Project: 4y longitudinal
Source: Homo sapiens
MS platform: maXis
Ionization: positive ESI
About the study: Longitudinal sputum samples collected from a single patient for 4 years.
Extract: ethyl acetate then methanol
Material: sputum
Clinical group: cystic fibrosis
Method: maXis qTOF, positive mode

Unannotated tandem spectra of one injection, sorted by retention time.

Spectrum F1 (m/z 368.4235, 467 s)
(91.0551 0.048)
(210.0459 0.061)
(216.2685 0.053)
(219.1720 0.079)
(221.1594 0.059)
(233.2829 0.067)
(241.8229 0.052)
(272.8989 0.048)
(272.9778 0.049)
(368.4222 1.000)

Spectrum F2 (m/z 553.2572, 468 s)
(313.2006 0.167)
(322.2054 0.098)
(339.2190 0.198)
(340.2154 0.161)
(419.2427 0.100)
(478.3327 0.205)
(504.3426 0.092)
(550.6190 0.141)
(551.3461 0.172)
(553.2520 1.000)

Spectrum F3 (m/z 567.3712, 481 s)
(277.1742 1.000)
(278.1761 0.242)
(279.1876 0.524)
(313.1771 0.303)
(322.2235 0.162)
(327.1570 0.750)
(328.1606 0.171)
(329.1704 0.501)
(330.1736 0.168)
(398.3235 0.234)

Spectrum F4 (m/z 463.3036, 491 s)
(133.0822 0.369)
(162.9155 0.374)
(251.1448 0.357)
(297.1470 0.335)
(361.3416 0.341)
(377.0707 0.335)
(434.7531 0.352)
(461.3083 0.581)
(461.3712 0.464)
(463.3065 1.000)

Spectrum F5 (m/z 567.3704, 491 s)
(277.1736 1.000)
(278.1776 0.185)
(279.1902 0.582)
(313.1734 0.182)
(327.1561 0.890)
(328.1566 0.151)
(329.1711 0.568)
(330.1711 0.169)
(398.3200 0.126)
(567.3657 0.149)

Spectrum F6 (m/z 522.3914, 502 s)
(254.1084 0.268)
(261.8163 0.263)
(281.1097 0.457)
(313.1975 0.383)
(348.3710 0.263)
(350.3721 1.000)
(351.2689 0.263)
(351.3719 0.259)
(368.3885 0.288)
(522.3951 0.354)

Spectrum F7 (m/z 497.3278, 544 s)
(192.0278 0.229)
(226.2436 0.354)
(244.9723 0.229)
(254.2833 1.000)
(269.2346 0.311)
(272.2914 0.557)
(313.1689 0.311)
(357.2434 0.286)
(495.2965 0.693)
(497.3227 0.236)

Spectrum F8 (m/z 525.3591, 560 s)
(233.1069 0.128)
(235.0970 0.128)
(236.1687 0.163)
(249.2244 0.131)
(284.1455 0.128)
(285.1453 1.000)
(286.1485 0.220)
(313.1791 0.202)
(314.1736 0.174)
(315.1679 0.278)

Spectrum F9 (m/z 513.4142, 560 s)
(153.8260 0.074)
(271.1319 0.092)
(401.2010 0.071)
(405.1948 0.071)
(472.1600 0.072)
(483.4547 0.076)
(510.4002 0.072)
(511.3298 0.091)
(511.3892 0.081)
(513.4101 1.000)

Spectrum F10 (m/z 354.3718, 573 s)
(137.1320 0.357)
(182.1160 0.481)
(184.0670 0.457)
(184.1345 0.542)
(185.0749 0.341)
(272.8823 0.411)
(284.2873 0.372)
(285.2957 0.496)
(300.2059 0.512)
(354.3710 1.000)

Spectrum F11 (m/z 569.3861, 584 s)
(109.1016 0.134)
(170.9294 0.130)
(264.2053 0.149)
(279.1974 0.134)
(315.1755 0.151)
(329.1748 1.000)
(330.1740 0.367)
(566.6200 0.171)
(567.3643 0.239)
(569.3800 0.335)

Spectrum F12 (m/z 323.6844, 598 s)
(57.9731 0.807)
(116.8906 0.842)
(164.9371 0.965)
(196.9452 0.860)
(198.9296 1.000)
(206.9361 0.965)
(215.0299 0.895)
(217.7713 0.807)
(278.2141 0.790)
(315.1962 0.947)

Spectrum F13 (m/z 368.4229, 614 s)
(147.0347 0.218)
(185.1204 0.252)
(202.2186 0.209)
(205.0881 0.278)
(231.2031 0.226)
(264.1894 0.218)
(297.2864 0.192)
(304.9760 0.192)
(324.3157 0.252)
(368.4207 1.000)

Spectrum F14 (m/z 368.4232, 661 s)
(99.0176 0.096)
(153.0817 0.106)
(207.0299 0.085)
(242.8226 0.096)
(268.2562 0.087)
(278.2141 0.098)
(325.3227 0.091)
(326.3238 0.091)
(328.1731 0.089)
(368.4209 1.000)

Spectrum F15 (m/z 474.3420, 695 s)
(91.9395 0.596)
(116.0527 0.607)
(172.1107 1.000)
(208.0413 0.511)
(261.7098 0.585)
(343.2885 0.553)
(349.0762 0.660)
(369.8976 0.511)
(447.2445 0.553)
(457.9751 0.532)

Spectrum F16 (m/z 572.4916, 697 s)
(127.1186 0.281)
(155.1415 0.358)
(252.2410 0.254)
(316.8155 0.246)
(323.1089 0.261)
(333.1642 0.242)
(355.2818 1.000)
(411.3416 0.404)
(439.3739 0.319)
(572.4989 0.231)

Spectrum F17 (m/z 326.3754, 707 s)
(79.9502 0.268)
(116.9764 0.350)
(129.0496 0.277)
(163.8989 0.268)
(168.1657 0.323)
(184.2151 0.300)
(209.1125 0.255)
(251.7198 0.282)
(282.3091 0.291)
(326.3736 1.000)

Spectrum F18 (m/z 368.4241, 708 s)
(107.9680 0.130)
(173.0050 0.116)
(230.0282 0.171)
(235.2092 0.127)
(243.1416 0.123)
(299.0589 0.130)
(306.9523 0.118)
(350.1730 0.127)
(352.4059 0.160)
(368.4211 1.000)

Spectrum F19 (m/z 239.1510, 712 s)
(46.0581 0.303)
(123.9829 0.449)
(132.0466 0.369)
(185.0987 0.323)
(197.1050 0.550)
(199.1195 0.389)
(211.1187 0.344)
(222.1215 0.394)
(224.1263 0.808)
(239.1502 1.000)

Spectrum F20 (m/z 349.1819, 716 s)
(123.1165 0.244)
(184.0694 1.000)
(216.9529 0.234)
(226.9463 0.223)
(264.2639 0.335)
(295.1814 0.234)
(311.2744 0.264)
(321.1309 0.249)
(322.8297 0.289)
(347.1796 0.239)

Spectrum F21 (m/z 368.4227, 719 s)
(188.1061 0.106)
(246.0589 0.108)
(289.1534 0.102)
(290.1960 0.106)
(312.1517 0.118)
(327.2144 0.127)
(342.2234 0.110)
(352.1477 0.114)
(366.3096 0.104)
(368.4192 1.000)

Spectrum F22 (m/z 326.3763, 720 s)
(158.8162 0.237)
(186.2206 0.347)
(197.0233 0.314)
(228.1019 0.245)
(282.1324 0.220)
(297.1480 0.196)
(308.1770 0.269)
(309.1449 0.302)
(312.1396 0.224)
(326.3745 1.000)

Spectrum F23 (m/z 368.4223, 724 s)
(74.0274 0.109)
(123.0835 0.123)
(183.0376 0.137)
(268.2562 0.121)
(272.1335 0.132)
(284.2342 0.114)
(289.9293 0.112)
(324.3183 0.116)
(325.3292 0.118)
(368.4199 1.000)

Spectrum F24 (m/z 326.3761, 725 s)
(107.9681 0.115)
(155.0714 0.117)
(163.0828 0.110)
(190.9927 0.117)
(226.1745 0.110)
(247.1622 0.112)
(249.8177 0.112)
(271.1370 0.121)
(275.2000 0.110)
(326.3733 1.000)

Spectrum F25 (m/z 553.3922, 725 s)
(60.0227 0.165)
(117.0560 0.187)
(122.0924 0.182)
(142.0045 0.179)
(153.0887 0.165)
(313.1751 1.000)
(355.0637 0.204)
(513.9362 0.187)
(550.6235 0.709)
(551.6196 0.464)

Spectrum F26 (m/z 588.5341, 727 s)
(116.0513 0.249)
(122.8629 0.249)
(139.1116 0.249)
(215.7887 0.317)
(217.1025 0.394)
(227.0337 0.253)
(261.1759 0.271)
(310.2964 0.299)
(568.2775 0.249)
(588.5266 1.000)

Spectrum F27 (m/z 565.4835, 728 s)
(190.0099 0.124)
(252.2603 0.191)
(264.2639 1.000)
(265.2672 0.170)
(282.1991 0.138)
(282.2771 0.222)
(283.2732 0.208)
(477.1291 0.128)
(563.3649 0.162)
(565.4794 0.931)

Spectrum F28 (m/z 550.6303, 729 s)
(197.9600 0.225)
(260.2933 0.194)
(264.2616 0.238)
(291.1265 0.194)
(302.7686 0.197)
(313.1791 0.800)
(345.2488 0.225)
(506.0062 0.219)
(548.6125 0.303)
(550.6230 1.000)

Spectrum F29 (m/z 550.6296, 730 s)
(117.9618 0.171)
(173.0734 0.163)
(217.0619 0.171)
(282.2798 0.186)
(313.1793 0.511)
(316.3098 0.169)
(516.8096 0.189)
(547.4010 0.189)
(548.6190 0.226)
(550.6232 1.000)

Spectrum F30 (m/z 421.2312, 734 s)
(97.0663 0.344)
(122.0972 0.318)
(125.0620 0.338)
(149.0120 0.344)
(165.8965 0.312)
(173.1180 0.414)
(199.1202 0.433)
(242.1695 0.312)
(321.1425 1.000)
(377.1943 0.376)

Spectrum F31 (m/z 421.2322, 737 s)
(146.9771 0.505)
(150.0163 0.534)
(154.0255 0.553)
(176.9884 0.650)
(198.1388 0.592)
(299.0729 0.680)
(311.0887 0.543)
(321.1371 1.000)
(340.9488 0.573)
(354.2943 0.553)

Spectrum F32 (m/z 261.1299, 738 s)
(55.9725 0.322)
(131.0547 0.333)
(136.9527 0.328)
(144.8559 0.384)
(147.0689 0.333)
(175.0607 0.763)
(187.1233 0.350)
(229.9380 0.378)
(231.1067 0.350)
(248.1327 1.000)

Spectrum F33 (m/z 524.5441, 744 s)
(256.2599 0.592)
(268.2945 1.000)
(269.2944 0.296)
(335.1850 0.216)
(506.5253 0.432)
(507.5187 0.268)
(518.1472 0.213)
(522.3298 0.418)
(522.4889 0.258)
(522.5875 0.948)

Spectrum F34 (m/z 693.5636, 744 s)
(164.0159 0.312)
(166.1368 0.418)
(172.1714 0.317)
(184.0662 0.519)
(358.2091 0.281)
(607.4132 0.323)
(622.6890 0.312)
(689.3137 0.296)
(691.1546 0.629)
(693.5577 1.000)

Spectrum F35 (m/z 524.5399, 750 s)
(116.0704 0.167)
(256.2600 0.315)
(268.2955 1.000)
(269.2974 0.272)
(286.3103 0.307)
(506.5289 0.193)
(507.5477 0.161)
(521.4486 0.347)
(522.4571 0.344)
(522.5926 0.513)

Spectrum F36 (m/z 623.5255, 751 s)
(124.0763 0.173)
(144.0672 0.176)
(173.1492 0.182)
(178.1600 0.170)
(266.2470 0.211)
(295.1206 0.223)
(319.0215 0.199)
(606.6357 0.188)
(620.6724 0.208)
(623.5218 1.000)

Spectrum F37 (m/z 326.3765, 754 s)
(56.0081 0.168)
(93.9160 0.152)
(105.1126 0.183)
(107.0936 0.162)
(154.0871 0.156)
(186.2164 0.427)
(187.2318 0.183)
(311.1797 0.198)
(323.6736 0.177)
(326.3765 1.000)

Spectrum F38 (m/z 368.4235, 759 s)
(76.9263 0.420)
(177.9184 0.364)
(249.2177 0.267)
(310.3071 0.292)
(311.3485 0.297)
(324.3208 0.677)
(326.3364 0.323)
(349.7865 0.338)
(352.1637 0.272)
(368.4219 1.000)

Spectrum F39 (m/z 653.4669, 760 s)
(283.2668 0.507)
(311.2967 0.522)
(353.3339 0.574)
(383.3026 0.618)
(384.3142 0.574)
(439.3727 0.949)
(495.4278 0.684)
(650.5509 1.000)
(651.5535 0.515)
(653.4766 0.904)

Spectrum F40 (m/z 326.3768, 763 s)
(65.0909 0.363)
(108.9997 0.390)
(186.2212 0.685)
(236.9391 0.356)
(257.1163 0.384)
(299.1281 0.356)
(309.1415 0.356)
(310.1004 0.349)
(312.8841 0.411)
(326.3747 1.000)

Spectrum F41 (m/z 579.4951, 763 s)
(214.2548 0.172)
(401.2004 0.189)
(427.3280 0.193)
(500.7621 0.218)
(534.2070 0.189)
(545.1621 0.193)
(560.4674 0.179)
(569.5919 0.186)
(577.3915 0.186)
(579.4944 1.000)

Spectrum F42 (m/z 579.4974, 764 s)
(178.1118 0.142)
(279.2896 0.181)
(409.1587 0.133)
(517.4686 0.142)
(562.1535 0.150)
(562.5875 0.167)
(575.9551 0.246)
(576.4039 0.147)
(577.4692 0.150)
(579.4954 1.000)

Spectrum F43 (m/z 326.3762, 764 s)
(126.0801 0.300)
(184.2070 0.290)
(186.2173 0.464)
(288.7550 0.309)
(297.1290 0.295)
(298.1481 0.290)
(299.1242 0.382)
(309.1480 0.280)
(323.0691 0.309)
(326.3730 1.000)

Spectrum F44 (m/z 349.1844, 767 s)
(91.0550 0.580)
(108.0839 0.480)
(125.0018 0.440)
(146.0985 0.650)
(184.0772 0.430)
(193.1234 0.440)
(221.1036 0.650)
(236.1286 0.430)
(256.1128 0.550)
(264.2677 1.000)

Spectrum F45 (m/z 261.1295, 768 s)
(70.0962 0.428)
(159.0946 0.381)
(172.9608 0.524)
(175.0555 1.000)
(176.0657 0.548)
(219.0853 0.405)
(230.0980 0.500)
(233.1113 0.405)
(247.1294 0.516)
(258.1316 0.397)

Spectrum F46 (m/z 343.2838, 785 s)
(123.0043 0.155)
(124.9974 0.160)
(143.1782 0.155)
(184.0687 1.000)
(185.0777 0.179)
(229.1488 0.152)
(240.2265 0.390)
(256.2626 0.217)
(264.2603 0.492)
(341.2543 0.152)

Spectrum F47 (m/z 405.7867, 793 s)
(184.0704 0.337)
(295.1885 1.000)
(313.1980 0.310)
(319.1903 0.929)
(321.2055 0.677)
(337.2054 0.412)
(338.2039 0.425)
(339.2130 0.796)
(344.1959 0.320)
(361.1824 0.323)

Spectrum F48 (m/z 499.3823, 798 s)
(184.0717 0.446)
(264.2664 0.347)
(282.1391 0.357)
(311.7453 0.352)
(330.1651 0.338)
(362.2553 0.357)
(371.2591 1.000)
(371.7609 0.352)
(380.2611 0.948)
(448.1959 0.399)

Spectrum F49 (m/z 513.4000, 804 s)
(261.0670 0.332)
(321.3241 0.300)
(353.9391 0.282)
(371.2574 1.000)
(380.2645 0.423)
(397.0603 0.286)
(420.7752 0.286)
(447.7415 0.304)
(448.2172 0.300)
(454.7168 0.295)

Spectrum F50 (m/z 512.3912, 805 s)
(340.9124 0.267)
(356.3416 0.259)
(371.2632 1.000)
(371.7623 0.428)
(373.7485 0.263)
(380.2687 0.335)
(381.2746 0.301)
(398.2858 0.301)
(417.8021 0.267)
(441.2795 0.250)

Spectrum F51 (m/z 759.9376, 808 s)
(199.0806 0.653)
(274.0841 1.000)
(292.1010 0.584)
(366.1339 0.673)
(384.1476 0.664)
(395.2074 0.624)
(522.5132 0.644)
(541.3098 0.752)
(569.6393 0.604)
(685.1595 0.664)

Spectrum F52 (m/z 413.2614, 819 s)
(158.8640 0.564)
(241.1275 0.604)
(251.8845 0.574)
(268.2631 0.574)
(294.0966 0.604)
(318.9044 0.584)
(321.1923 0.634)
(323.2166 0.574)
(341.2300 1.000)
(360.2459 0.594)

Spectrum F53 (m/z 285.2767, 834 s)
(94.0762 0.472)
(95.1013 0.480)
(107.0845 0.456)
(117.0778 0.480)
(131.0006 1.000)
(149.0085 0.664)
(154.8166 0.520)
(164.9883 0.464)
(178.9973 0.480)
(192.9246 0.432)
